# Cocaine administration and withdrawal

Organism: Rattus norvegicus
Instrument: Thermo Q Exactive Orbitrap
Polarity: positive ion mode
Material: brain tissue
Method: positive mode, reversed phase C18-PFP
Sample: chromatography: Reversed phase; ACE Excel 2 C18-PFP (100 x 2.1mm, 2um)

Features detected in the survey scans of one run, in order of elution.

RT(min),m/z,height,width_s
3.57,824.5,4.5e4,3
3.57,714.0,3.9e4,1
3.57,346.2,3.7e4,2
3.57,306.2,6.6e4,2
3.57,344.2,5.0e4,2
3.57,347.4,3.4e4,3
3.57,849.9,3.1e4,2
3.58,764.7,1.4e5,2
3.58,343.2,7.6e4,2
3.58,372.3,5.3e4,2
3.58,806.3,4.3e4,4
3.58,304.2,3.8e4,3
3.58,835.7,3.4e4,3
3.59,892.0,5.6e4,3
3.59,224.1,4.1e4,12
3.59,930.2,3.4e4,2
3.59,370.8,9.9e4,2
3.59,806.8,4.6e4,3
3.59,889.6,3.9e4,4
3.59,382.0,3.3e4,2
3.59,290.2,3.1e4,3
3.60,853.0,1.2e5,2
3.60,740.4,7.4e4,2
3.60,807.4,5.0e4,3
3.60,868.6,4.7e4,2
3.60,362.2,4.6e4,3
3.60,737.0,4.6e4,3
3.60,973.9,3.9e4,3
3.60,898.7,3.0e4,3
3.61,906.1,1.1e5,2
3.61,96.0,1.1e5,3
3.61,688.6,8.7e4,3
3.61,162.1,6.1e4,18
3.61,828.7,6.0e4,4
3.61,924.2,5.2e4,3
3.61,915.1,4.8e4,3
3.61,438.3,4.3e4,2
3.61,923.5,3.6e4,4
3.61,914.5,1.4e5,1
3.61,897.1,1.1e5,2
3.61,921.2,9.6e4,2
3.61,824.1,5.5e4,2
3.61,377.2,5.4e4,2
3.61,916.1,4.7e4,3
3.61,973.3,3.9e4,3
3.62,920.7,8.9e4,3
3.62,745.4,6.5e4,5
3.62,89.3,5.5e4,3
3.62,928.8,5.3e4,3
3.62,951.7,4.9e4,2
3.62,953.1,4.1e4,5
3.62,927.8,4.0e4,2
3.62,924.6,3.4e4,5
3.62,829.3,3.1e4,1
3.62,843.9,3.1e4,3
3.63,745.7,9.6e4,2
3.63,813.1,9.0e4,4
3.63,892.5,3.4e4,3
3.63,518.3,3.0e4,5
3.63,268.1,3.0e4,7
3.64,273.2,3.1e4,9
3.64,562.8,3.0e4,2
3.64,818.1,1.4e5,2
3.64,817.4,9.2e4,2
3.64,641.2,3.7e4,3
3.64,235.2,3.6e4,3
3.65,394.2,4.7e4,2
3.65,855.4,3.3e4,3
3.65,392.7,1.2e5,2
3.65,352.3,8.9e4,2
3.65,121.2,4.2e4,10
3.65,384.2,4.1e4,2
3.65,704.1,3.8e4,3
3.65,738.4,3.5e4,2
3.65,721.8,3.0e4,2
3.66,938.6,7.0e4,2
3.66,403.7,6.7e4,2
3.66,460.4,6.5e4,2
3.66,730.5,5.4e4,2
3.66,805.8,4.3e4,4
3.66,207.0,3.9e4,13
3.66,784.5,3.6e4,4
3.66,797.3,3.5e4,3
3.66,393.3,3.4e4,4
3.66,967.8,3.1e4,5
3.67,834.8,8.7e4,2
3.67,176.1,3.2e4,13
3.68,540.4,4.9e4,3
3.68,704.9,3.4e4,4
3.68,89.3,3.8e4,6
3.68,837.5,3.6e4,4
3.69,901.6,1.4e5,3
3.69,314.0,3.9e4,2
3.69,941.2,3.5e4,6
3.70,909.5,3.3e4,4
3.70,272.1,3.2e4,3
3.70,982.9,3.2e4,6
3.70,318.2,3.1e4,4
3.70,819.9,3.1e4,3
3.70,183.1,1.3e5,3
3.70,168.1,1.3e5,2
3.70,416.0,1.2e5,2
3.70,430.0,1.1e5,2
3.70,396.0,7.0e4,2
3.70,363.3,6.8e4,2
3.70,320.9,6.5e4,2
3.70,431.0,6.4e4,2
3.70,409.1,4.5e4,2
3.70,408.1,4.2e4,2
3.70,557.7,4.0e4,2
3.70,321.8,3.9e4,2
3.70,402.0,3.8e4,2
3.70,447.6,3.5e4,4
3.70,387.2,3.4e4,6
3.70,402.8,3.3e4,5
3.70,256.1,3.2e4,4
3.70,439.5,3.1e4,3
3.70,242.1,3.1e4,4
3.70,682.5,3.0e4,3
3.71,395.2,9.1e4,2
3.71,359.2,7.9e4,3
3.71,407.1,7.8e4,2
3.71,400.1,7.4e4,2
3.71,394.3,6.3e4,2
3.71,476.6,5.8e4,2
3.71,399.3,5.4e4,3
3.71,312.1,5.3e4,3
3.71,477.7,4.6e4,2
3.71,429.2,4.3e4,3
3.71,373.1,3.9e4,2
3.71,410.1,3.6e4,2
3.71,414.1,3.6e4,2
3.71,411.1,3.4e4,2
3.71,556.8,3.2e4,2
3.71,414.8,1.1e5,2
3.71,312.9,8.1e4,3
3.71,833.7,7.3e4,2
3.71,406.2,5.7e4,3
3.71,828.4,5.4e4,2
3.71,290.0,4.6e4,3
3.71,555.3,3.9e4,4
3.72,424.0,9.5e4,1
3.72,425.7,4.8e4,3
3.72,345.2,3.7e4,3
3.73,361.2,9.7e4,3
3.73,360.2,7.8e4,3
3.73,376.1,7.0e4,2
3.73,562.5,5.8e4,3
3.73,362.2,4.5e4,3
3.73,276.1,3.9e4,4
3.73,125.2,3.9e4,81
3.75,917.1,6.7e4,4
3.75,916.2,5.2e4,3
3.75,375.1,4.5e4,4
3.75,781.4,3.2e4,3
3.76,871.6,8.0e4,2
3.76,661.0,3.6e4,1
3.76,874.2,7.0e4,2
3.76,438.2,5.1e4,2
3.76,504.5,4.8e4,1
3.76,880.8,4.8e4,2
3.76,863.1,4.1e4,2
3.76,749.5,3.9e4,4
3.77,852.6,1.1e5,4
3.77,436.9,9.8e4,2
3.77,584.4,7.0e4,3
3.77,447.9,5.2e4,3
3.77,428.3,3.9e4,3
3.77,710.7,7.2e4,4
3.77,851.9,3.8e4,7
3.77,941.4,3.8e4,3
3.78,710.4,4.7e4,4
3.78,275.2,3.6e4,4
3.78,331.3,3.3e4,12
3.79,889.2,5.7e4,2
3.79,315.1,4.4e4,2
3.79,873.5,3.8e4,8
3.79,896.6,6.7e4,2
3.79,899.7,5.8e4,3
3.79,900.4,4.1e4,2
3.79,898.4,3.8e4,4
3.79,928.5,3.6e4,3
3.79,895.5,3.3e4,4
3.79,892.6,3.2e4,3
3.80,883.3,7.5e4,2
3.80,905.8,3.8e4,2
3.80,922.4,3.3e4,3
3.80,436.1,3.0e4,4
3.81,228.0,1.3e5,2
3.81,230.1,6.1e4,3
3.81,899.0,5.7e4,4
3.81,193.2,5.6e4,4
3.81,606.7,5.4e4,4
3.81,211.1,5.2e4,3
3.81,885.7,4.4e4,3
3.81,89.2,4.2e4,3
3.81,911.9,3.2e4,4
3.81,460.3,5.4e4,2
3.81,930.3,5.2e4,3
3.81,450.4,4.7e4,3
